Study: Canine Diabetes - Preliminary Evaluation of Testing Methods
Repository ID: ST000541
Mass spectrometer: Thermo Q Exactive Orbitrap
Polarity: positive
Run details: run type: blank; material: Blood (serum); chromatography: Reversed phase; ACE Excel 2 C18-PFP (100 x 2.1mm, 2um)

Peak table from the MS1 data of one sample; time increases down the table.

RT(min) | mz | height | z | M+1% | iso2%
7.23 | 203.0909 | 1.3e5 | - | - | -
7.23 | 181.0830 | 3.8e5 | 1 | 9 | -
7.23 | 141.0907 | 3.2e5 | 1 | 9 | -
7.23 | 88.0232 | 2.5e5 | - | - | -
7.25 | 177.1130 | 8.9e4 | - | - | -
7.26 | 82.0221 | 4.5e5 | - | - | -
7.26 | 83.5169 | 1.7e5 | - | - | -
7.26 | 178.1222 | 1.5e5 | - | - | -
7.26 | 188.1275 | 9.0e4 | - | - | -
7.28 | 173.0298 | 5.0e5 | - | - | -
7.29 | 73.5316 | 1.1e5 | - | - | -
7.29 | 90.5500 | 9.0e4 | - | - | -
7.30 | 102.0064 | 1.7e5 | - | - | -
7.30 | 95.0438 | 1.5e5 | - | - | -
7.30 | 136.1119 | 6.4e5 | 1 | 10 | -
7.30 | 88.0757 | 2.1e5 | - | - | -
7.32 | 305.1563 | 3.3e5 | 1 | 14 | -
7.32 | 283.1745 | 2.7e5 | 1 | 16 | -
7.32 | 90.5068 | 1.3e5 | - | - | -
7.33 | 83.5169 | 1.8e5 | - | - | -
7.33 | 223.0934 | 2.2e5 | 1 | 9 | -
7.33 | 77.9985 | 1.6e5 | - | - | -
7.33 | 139.1228 | 1.3e5 | - | - | -
7.34 | 73.5316 | 1.1e5 | - | - | -
7.35 | 192.1378 | 6.0e5 | 1 | 13 | -
7.35 | 83.5169 | 1.7e5 | - | - | -
7.35 | 102.0079 | 1.7e5 | - | - | -
7.36 | 82.0191 | 9.2e4 | - | - | -
7.36 | 148.0723 | 1.7e5 | - | - | -
7.36 | 152.1067 | 9.1e4 | - | - | -
7.37 | 222.0948 | 1.1e5 | - | - | -
7.37 | 302.1953 | 2.7e5 | 1 | 15 | -
7.37 | 83.5169 | 1.8e5 | - | - | -
7.37 | 222.1482 | 1.4e5 | 1 | 18 | -
7.38 | 90.5065 | 1.5e5 | - | - | -
7.38 | 225.1092 | 1.8e5 | 1 | 14 | -
7.38 | 73.5316 | 9.0e4 | - | - | -
7.39 | 109.0415 | 1.3e5 | - | - | -
7.39 | 83.5168 | 1.6e5 | - | - | -
7.40 | 82.0191 | 9.8e4 | - | - | -
7.40 | 90.5067 | 1.5e5 | - | - | -
7.41 | 83.5169 | 1.9e5 | - | - | -
7.42 | 82.0221 | 4.6e5 | - | - | -
7.42 | 77.9985 | 1.8e5 | - | - | -
7.43 | 126.0571 | 9.8e4 | - | - | -
7.44 | 79.0178 | 5.7e5 | - | - | -
7.44 | 314.1800 | 1.1e5 | - | - | -
7.45 | 88.0757 | 2.0e5 | - | - | -
7.45 | 83.5169 | 1.9e5 | - | - | -
7.46 | 136.1119 | 2.9e5 | 1 | 9 | -
7.47 | 90.5067 | 1.3e5 | - | - | -
7.47 | 82.0221 | 4.7e5 | - | - | -
7.47 | 172.1328 | 2.3e5 | 1 | 10 | -
7.48 | 88.5090 | 8.8e4 | - | - | -
7.48 | 197.0781 | 1.2e5 | - | - | -
7.48 | 90.5484 | 1.2e5 | - | - | -
7.49 | 91.5237 | 1.8e5 | - | - | -
7.49 | 73.5316 | 1.0e5 | - | - | -
7.50 | 90.5066 | 1.4e5 | - | - | -
7.51 | 194.1747 | 2.5e5 | 1 | 12 | -
7.51 | 88.0232 | 2.2e5 | - | - | -
7.51 | 170.0808 | 1.8e5 | - | - | -
7.52 | 83.5168 | 1.7e5 | - | - | -
7.53 | 349.1824 | 2.1e5 | 1 | 19 | -
7.53 | 180.0992 | 1.9e5 | - | - | -
7.53 | 327.2003 | 1.4e5 | 1 | 20 | -
7.53 | 220.1154 | 1.3e5 | 1 | 24 | -
7.54 | 80.0495 | 2.3e5 | - | - | -
7.54 | 123.0402 | 1.2e5 | - | - | -
7.54 | 97.5338 | 1.0e5 | - | - | -
7.54 | 151.0862 | 9.6e4 | - | - | -
7.54 | 158.1173 | 9.3e4 | - | - | -
7.54 | 116.1067 | 9.2e4 | - | - | -
7.54 | 123.5542 | 9.0e4 | - | - | -
7.55 | 166.1435 | 2.2e5 | - | - | -
7.55 | 150.1204 | 1.3e5 | - | - | -
7.55 | 218.9837 | 1.2e5 | - | - | -
7.55 | 230.1494 | 1.9e5 | 1 | 11 | -
7.55 | 83.5169 | 1.9e5 | - | - | -
7.56 | 90.5064 | 1.6e5 | - | - | -
7.56 | 73.5316 | 1.2e5 | - | - | -
7.57 | 131.1065 | 2.5e5 | - | - | -
7.57 | 117.0908 | 2.2e5 | - | - | -
7.57 | 102.0061 | 2.0e5 | - | - | -
7.57 | 135.0620 | 1.6e5 | - | - | -
7.57 | 90.5028 | 1.1e5 | - | - | -
7.57 | 82.0221 | 5.2e5 | - | - | -
7.57 | 95.0438 | 2.0e5 | - | - | -
7.57 | 146.0597 | 1.0e5 | - | - | -
7.59 | 82.0191 | 9.0e4 | - | - | -
7.60 | 73.0648 | 2.4e5 | - | - | -
7.60 | 88.0757 | 2.1e5 | - | - | -
7.60 | 169.0856 | 2.4e5 | 1 | 11 | -
7.61 | 264.1415 | 2.4e5 | 1 | 19 | -
7.61 | 73.5316 | 1.0e5 | - | - | -
7.61 | 102.0638 | 1.2e5 | - | - | -
7.62 | 83.5168 | 1.9e5 | - | - | -
7.62 | 195.0990 | 1.3e5 | - | - | -
7.62 | 156.0417 | 1.6e5 | - | - | -
7.62 | 77.9985 | 1.6e5 | - | - | -
7.63 | 83.5168 | 1.5e5 | - | - | -
7.63 | 88.5090 | 9.1e4 | - | - | -
7.63 | 117.0567 | 1.3e5 | - | - | -
7.63 | 73.5316 | 1.2e5 | - | - | -
7.63 | 141.0712 | 1.0e5 | - | - | -
7.64 | 132.0772 | 5.2e5 | 1 | 4 | -
7.64 | 162.1102 | 5.1e5 | 1 | 10 | -
7.64 | 292.0675 | 3.8e5 | 1 | 20 | -
7.64 | 164.5615 | 3.5e5 | 2 | 24 | -
7.64 | 147.0662 | 3.4e5 | 1 | 12 | -
7.64 | 147.0305 | 1.8e5 | - | - | -
7.64 | 153.0534 | 1.6e5 | 2 | 12 | -
7.64 | 246.0717 | 1.5e5 | - | - | -
7.64 | 415.2232 | 1.3e5 | 1 | 38 | -
7.64 | 147.0995 | 1.3e5 | - | - | -
7.64 | 119.0714 | 1.3e5 | - | - | -
7.64 | 146.0907 | 1.1e5 | - | - | -
7.64 | 75.0298 | 1.1e5 | - | - | -
7.64 | 252.0797 | 8.9e4 | - | - | -
7.64 | 190.0828 | 6.0e5 | - | - | -
7.64 | 163.0942 | 3.1e5 | 1 | 6 | -
7.64 | 134.0930 | 2.5e5 | - | - | -
7.64 | 313.1612 | 2.0e5 | 1 | 17 | -
7.64 | 144.0482 | 1.3e5 | - | - | -
7.64 | 224.1101 | 1.1e5 | - | - | -
7.64 | 220.1155 | 7.0e5 | 1 | 16 | -
7.64 | 79.0178 | 6.4e5 | - | - | -
7.64 | 108.5364 | 1.0e5 | - | - | -
7.65 | 90.5068 | 1.5e5 | - | - | -
7.65 | 88.0232 | 2.2e5 | - | - | -
7.65 | 358.2064 | 1.1e5 | - | - | -
7.65 | 193.1431 | 1.0e5 | - | - | -
7.65 | 83.5169 | 2.0e5 | - | - | -
7.66 | 125.0595 | 1.4e5 | - | - | -
7.66 | 215.1249 | 3.1e5 | 1 | 9 | -
7.67 | 91.5237 | 1.9e5 | - | - | -
7.67 | 77.9985 | 1.6e5 | - | - | -
7.68 | 124.0756 | 2.7e5 | - | - | -
7.68 | 255.9433 | 1.1e5 | - | - | -
7.69 | 171.9925 | 6.0e5 | - | - | -
7.69 | 83.5169 | 1.9e5 | - | - | -
7.70 | 82.0221 | 5.1e5 | - | - | -
7.70 | 264.1416 | 2.3e5 | 1 | 17 | -
7.70 | 388.2531 | 6.5e5 | 1 | 19 | 3
7.70 | 146.1537 | 1.8e5 | - | - | -
7.70 | 393.2084 | 1.4e5 | 1 | 22 | -
7.70 | 371.2267 | 9.9e4 | - | - | -
7.70 | 139.1115 | 1.0e5 | - | - | -
7.71 | 292.1475 | 3.0e5 | 1 | 19 | -
7.71 | 90.5067 | 1.5e5 | - | - | -
7.72 | 83.5169 | 1.9e5 | - | - | -
7.72 | 243.1822 | 1.7e5 | - | - | -
7.72 | 92.5222 | 6.1e5 | - | - | -
7.72 | 82.0221 | 5.4e5 | - | - | -
7.72 | 73.5316 | 1.0e5 | - | - | -
7.72 | 102.0061 | 2.1e5 | - | - | -
7.74 | 111.1166 | 4.2e5 | 1 | 10 | -
7.74 | 102.0606 | 2.2e5 | - | - | -
7.74 | 77.9985 | 1.6e5 | - | - | -
7.74 | 82.0191 | 1.0e5 | - | - | -
7.75 | 82.0221 | 5.3e5 | - | - | -
7.76 | 223.0935 | 8.8e4 | - | - | -
7.77 | 90.5067 | 1.4e5 | - | - | -
7.77 | 73.5316 | 1.5e5 | - | - | -
7.78 | 253.1404 | 1.2e5 | - | - | -
7.78 | 102.0062 | 2.3e5 | - | - | -
7.79 | 90.5028 | 1.2e5 | - | - | -
7.79 | 79.0178 | 4.7e5 | - | - | -
7.80 | 232.1153 | 1.4e5 | 1 | 9 | -
7.81 | 83.5169 | 2.1e5 | - | - | -
7.81 | 158.0961 | 6.6e5 | 1 | 12 | -
7.81 | 90.5064 | 1.4e5 | - | - | -
7.82 | 155.1539 | 2.8e5 | 1 | 10 | -
7.82 | 77.9985 | 1.7e5 | - | - | -
7.82 | 402.2322 | 9.4e4 | 1 | 24 | -
7.82 | 109.0416 | 1.8e5 | - | - | -
7.82 | 82.0191 | 1.1e5 | - | - | -
7.83 | 82.0221 | 5.6e5 | - | - | -
7.83 | 90.9766 | 1.3e5 | - | - | -
7.83 | 90.5067 | 1.6e5 | - | - | -
7.83 | 90.0086 | 9.0e4 | - | - | -
7.83 | 88.5090 | 8.9e4 | - | - | -
7.84 | 95.0437 | 2.1e5 | - | - | -
7.84 | 73.5316 | 1.0e5 | - | - | -
7.85 | 432.2795 | 4.1e5 | 1 | 20 | -
7.85 | 77.9985 | 1.8e5 | - | - | -
7.85 | 88.0232 | 1.7e5 | - | - | -
7.85 | 141.0438 | 1.6e5 | - | - | -
7.85 | 143.0699 | 1.2e5 | - | - | -
7.85 | 437.2347 | 1.1e5 | - | - | -
7.86 | 99.0138 | 3.0e5 | - | - | -
7.86 | 267.1195 | 2.1e5 | 1 | 16 | -
7.86 | 227.1272 | 9.1e4 | - | - | -
7.87 | 209.0780 | 3.2e5 | 1 | 12 | -
7.87 | 169.0856 | 2.5e5 | 1 | 10 | -
7.87 | 83.5168 | 2.0e5 | - | - | -
7.87 | 204.1225 | 1.6e5 | - | - | -
7.87 | 90.5066 | 1.5e5 | - | - | -
7.87 | 232.1536 | 9.4e4 | - | - | -
7.88 | 79.0178 | 4.7e5 | - | - | -
7.88 | 168.5618 | 2.5e5 | 2 | 11 | -
7.88 | 73.5316 | 1.1e5 | - | - | -
7.88 | 159.5561 | 1.6e5 | 2 | 17 | -
7.88 | 197.0998 | 9.6e4 | - | - | -
7.89 | 114.0733 | 1.2e5 | - | - | -
7.89 | 83.5168 | 2.2e5 | - | - | -
7.89 | 207.1079 | 1.1e5 | 2 | 30 | -
7.89 | 183.1012 | 1.0e5 | - | - | -
7.90 | 73.5316 | 1.2e5 | - | - | -
7.90 | 77.9985 | 1.7e5 | - | - | -
7.91 | 82.0221 | 5.8e5 | - | - | -
7.92 | 90.5067 | 1.5e5 | - | - | -
7.92 | 220.1154 | 4.5e5 | 1 | 18 | -
7.92 | 88.5090 | 9.8e4 | - | - | -
7.93 | 97.9913 | 5.6e5 | 1 | 2 | -
7.93 | 83.5168 | 2.1e5 | - | - | -
7.94 | 90.5065 | 1.4e5 | - | - | -
7.95 | 83.5169 | 2.2e5 | - | - | -
7.95 | 79.0178 | 3.5e5 | - | - | -
7.95 | 73.5316 | 1.1e5 | - | - | -
7.96 | 91.0242 | 3.1e5 | - | - | -
7.97 | 130.5088 | 2.0e5 | - | - | -
7.97 | 267.1196 | 2.0e5 | 1 | 15 | -
7.97 | 79.0178 | 3.9e5 | - | - | -
7.97 | 337.0885 | 1.0e5 | 1 | 11 | -
7.98 | 97.5144 | 3.4e5 | - | - | -
7.98 | 476.3059 | 2.6e5 | 1 | 29 | -
7.98 | 88.5090 | 9.2e4 | - | - | -
7.98 | 82.0221 | 6.2e5 | - | - | -
7.99 | 154.9899 | 5.1e5 | - | - | -
7.99 | 83.5169 | 2.2e5 | - | - | -
7.99 | 73.5316 | 1.4e5 | - | - | -
7.99 | 82.0192 | 1.1e5 | - | - | -
7.99 | 77.9985 | 1.7e5 | - | - | -
8.00 | 102.0062 | 2.7e5 | - | - | -
8.00 | 199.9870 | 6.4e5 | - | - | -
8.00 | 79.0178 | 4.1e5 | - | - | -
8.01 | 83.5169 | 1.9e5 | - | - | -
8.01 | 136.1119 | 1.6e5 | - | - | -
8.02 | 155.1175 | 3.9e5 | 1 | 8 | -
8.02 | 267.1196 | 1.9e5 | 1 | 20 | -
8.02 | 90.5068 | 1.7e5 | - | - | -
8.02 | 227.1272 | 1.0e5 | - | - | -
8.03 | 102.0080 | 1.9e5 | - | - | -
8.03 | 239.0884 | 1.3e5 | - | - | -
8.03 | 88.5090 | 8.9e4 | - | - | -
8.04 | 79.0178 | 4.5e5 | - | - | -
8.04 | 197.0781 | 2.8e5 | - | - | -
8.04 | 83.5169 | 2.3e5 | - | - | -
8.04 | 163.0455 | 9.6e4 | - | - | -
8.05 | 201.0986 | 9.0e4 | - | - | -
8.05 | 167.0327 | 2.1e5 | 1 | 13 | -
8.06 | 149.0230 | 4.8e5 | 1 | 10 | -
8.06 | 79.0178 | 3.9e5 | - | - | -
8.06 | 73.5316 | 1.1e5 | - | - | -
8.06 | 144.0203 | 2.0e5 | - | - | -
8.06 | 164.5336 | 9.7e4 | - | - | -
8.07 | 79.0178 | 4.0e5 | - | - | -
8.07 | 77.9985 | 1.5e5 | - | - | -
8.07 | 73.5316 | 1.1e5 | - | - | -
8.08 | 253.1402 | 1.2e5 | - | - | -
8.09 | 269.1352 | 1.5e5 | - | - | -
8.09 | 271.1146 | 1.1e5 | - | - | -
8.09 | 109.1013 | 1.1e5 | - | - | -
8.09 | 102.0079 | 2.1e5 | - | - | -
8.10 | 91.5237 | 1.8e5 | - | - | -
8.10 | 520.3322 | 1.7e5 | 1 | 25 | -
8.10 | 147.0994 | 1.3e5 | - | - | -
8.10 | 75.0298 | 1.5e5 | - | - | -
8.10 | 191.0746 | 1.0e5 | - | - | -
8.10 | 253.1040 | 9.3e4 | - | - | -
8.10 | 217.0968 | 7.0e5 | 1 | 23 | -
8.10 | 174.1101 | 4.2e5 | - | - | -
8.10 | 176.1259 | 2.5e5 | 1 | 12 | -
8.10 | 171.0882 | 2.5e5 | - | - | -
8.10 | 170.5612 | 1.9e5 | 2 | 27 | -
8.10 | 90.5066 | 1.8e5 | - | - | -
8.10 | 145.0849 | 9.3e4 | - | - | -
8.11 | 243.1202 | 6.8e5 | 1 | 17 | -
8.11 | 77.9985 | 1.4e5 | - | - | -
8.11 | 127.1115 | 1.4e5 | - | - | -
8.11 | 79.0178 | 4.4e5 | - | - | -
8.11 | 329.1561 | 2.6e5 | 1 | 17 | -
8.11 | 281.1353 | 1.2e5 | - | - | -
8.12 | 95.0438 | 2.3e5 | - | - | -
8.12 | 82.0221 | 5.7e5 | - | - | -
8.12 | 102.0056 | 2.4e5 | - | - | -
8.12 | 330.2028 | 9.3e4 | - | - | -
8.13 | 83.5168 | 2.4e5 | - | - | -
8.13 | 90.5067 | 1.7e5 | - | - | -
8.14 | 77.9985 | 1.6e5 | - | - | -
8.14 | 73.5316 | 1.3e5 | - | - | -
8.15 | 166.0860 | 5.3e5 | 1 | 10 | -
8.15 | 169.0855 | 3.8e5 | 1 | 11 | -
8.15 | 79.0178 | 3.7e5 | - | - | -
8.15 | 191.0674 | 1.1e5 | - | - | -
8.16 | 82.0220 | 6.2e5 | - | - | -
8.16 | 90.5067 | 1.7e5 | - | - | -
8.16 | 90.5497 | 1.0e5 | - | - | -
8.17 | 88.5090 | 1.1e5 | - | - | -
8.18 | 83.5169 | 2.3e5 | - | - | -
8.19 | 296.1313 | 2.8e5 | 1 | 23 | -
8.19 | 267.1195 | 2.1e5 | 1 | 12 | -
8.20 | 564.3580 | 1.2e5 | 1 | 30 | -
8.20 | 427.1856 | 9.5e4 | 1 | 27 | -
8.20 | 283.1144 | 9.4e4 | - | - | -
8.20 | 82.0192 | 1.3e5 | - | - | -
8.20 | 77.9985 | 1.6e5 | - | - | -
8.21 | 90.0085 | 9.4e4 | - | - | -
8.21 | 88.0756 | 2.3e5 | - | - | -
8.22 | 211.0937 | 2.9e5 | 1 | 10 | -
8.22 | 109.0416 | 2.1e5 | - | - | -
8.22 | 329.1561 | 1.0e5 | 1 | 13 | -
8.22 | 95.0438 | 2.2e5 | - | - | -
8.22 | 73.5316 | 1.2e5 | - | - | -
8.23 | 170.1172 | 3.3e5 | 1 | 10 | -
8.23 | 188.1276 | 3.3e5 | 1 | 10 | -
8.23 | 269.1353 | 2.1e5 | 1 | 12 | -
8.23 | 210.1097 | 1.1e5 | - | - | -
8.24 | 77.9985 | 1.5e5 | - | - | -
8.24 | 90.5068 | 1.8e5 | - | - | -
8.24 | 73.5316 | 1.4e5 | - | - | -
8.24 | 88.5090 | 9.1e4 | - | - | -
8.25 | 155.5045 | 9.1e4 | - | - | -
8.25 | 79.0178 | 3.8e5 | - | - | -
8.26 | 146.4992 | 1.0e5 | - | - | -
8.26 | 168.0652 | 1.1e5 | - | - | -
8.27 | 249.2426 | 1.1e5 | - | - | -
8.27 | 295.1144 | 1.0e5 | - | - | -
8.27 | 265.1039 | 1.6e5 | 1 | 15 | -
8.27 | 77.9985 | 1.6e5 | - | - | -
8.28 | 90.5067 | 1.8e5 | - | - | -
8.28 | 202.1440 | 1.4e5 | - | - | -
8.28 | 155.1063 | 1.3e5 | - | - | -
8.29 | 95.0438 | 2.1e5 | - | - | -
8.30 | 82.0221 | 6.3e5 | - | - | -
8.30 | 90.5063 | 1.8e5 | - | - | -
8.30 | 88.5090 | 9.1e4 | - | - | -
8.30 | 79.0178 | 3.7e5 | - | - | -
8.32 | 102.0064 | 2.7e5 | - | - | -
8.32 | 90.5066 | 2.0e5 | - | - | -
8.32 | 77.9985 | 1.8e5 | - | - | -
8.32 | 192.1014 | 2.9e5 | 1 | 13 | -
8.33 | 73.5316 | 1.2e5 | - | - | -
8.33 | 231.1222 | 1.2e5 | - | - | -
8.33 | 271.1145 | 3.8e5 | 1 | 11 | -
8.33 | 95.0438 | 2.1e5 | - | - | -
8.33 | 102.1411 | 1.1e5 | - | - | -
8.34 | 101.9251 | 1.0e5 | - | - | -
8.35 | 137.1322 | 2.0e5 | - | - | -
8.35 | 90.0085 | 1.0e5 | - | - | -
8.35 | 77.9985 | 1.6e5 | - | - | -
8.35 | 83.5169 | 2.2e5 | - | - | -
8.35 | 269.1353 | 1.2e5 | - | - | -
8.36 | 73.5316 | 1.2e5 | - | - | -
8.36 | 234.1310 | 4.9e5 | 1 | 16 | -
8.36 | 79.0178 | 3.8e5 | - | - | -
8.36 | 90.5066 | 1.5e5 | - | - | -
8.37 | 180.0804 | 1.8e5 | 1 | 23 | -
8.37 | 90.5064 | 1.7e5 | - | - | -
8.38 | 209.1143 | 4.4e5 | 1 | 10 | -
8.38 | 169.1219 | 1.9e5 | - | - | -
8.38 | 151.1114 | 1.0e5 | - | - | -
8.38 | 150.1274 | 1.4e5 | - | - | -
8.38 | 265.1041 | 9.5e4 | 1 | 11 | -
8.38 | 172.1328 | 5.4e5 | - | - | -
8.39 | 168.1091 | 1.5e5 | 2 | 27 | -
8.39 | 90.5497 | 9.9e4 | - | - | -
8.39 | 95.0437 | 2.2e5 | - | - | -
8.39 | 235.0934 | 1.2e5 | - | - | -
8.39 | 90.0085 | 8.7e4 | - | - | -
8.40 | 290.1589 | 1.1e5 | - | - | -
8.40 | 295.1144 | 3.2e5 | 1 | 13 | -
8.40 | 187.0962 | 9.3e4 | - | - | -
8.41 | 195.1182 | 1.0e5 | - | - | -
8.41 | 251.1846 | 2.9e5 | - | - | -
8.41 | 73.5316 | 1.4e5 | - | - | -
8.41 | 273.1664 | 3.8e5 | 1 | 13 | -
8.41 | 95.0437 | 2.4e5 | - | - | -
8.41 | 90.5067 | 2.2e5 | - | - | -
8.41 | 77.9985 | 1.5e5 | - | - | -
8.42 | 82.0221 | 6.0e5 | - | - | -
8.42 | 170.0819 | 4.9e5 | - | - | -
8.42 | 79.0178 | 3.4e5 | - | - | -
8.42 | 169.0756 | 1.8e5 | - | - | -
8.42 | 88.0233 | 1.2e5 | - | - | -
8.43 | 271.1145 | 3.4e5 | 1 | 12 | -
8.43 | 83.5168 | 2.1e5 | - | - | -
8.44 | 79.0178 | 3.6e5 | - | - | -
8.44 | 133.0646 | 3.2e5 | - | - | -
8.44 | 153.5778 | 2.3e5 | 2 | 14 | -
8.44 | 142.0698 | 1.2e5 | - | - | -
8.44 | 145.1220 | 6.7e5 | 1 | 9 | -
8.45 | 83.5169 | 2.1e5 | - | - | -
8.45 | 164.1429 | 9.7e4 | - | - | -
8.45 | 112.5195 | 9.3e4 | - | - | -
8.45 | 73.5316 | 1.4e5 | - | - | -
8.46 | 77.9985 | 1.5e5 | - | - | -
8.46 | 128.1068 | 1.0e5 | - | - | -
8.46 | 357.2348 | 8.7e4 | 2 | 41 | -
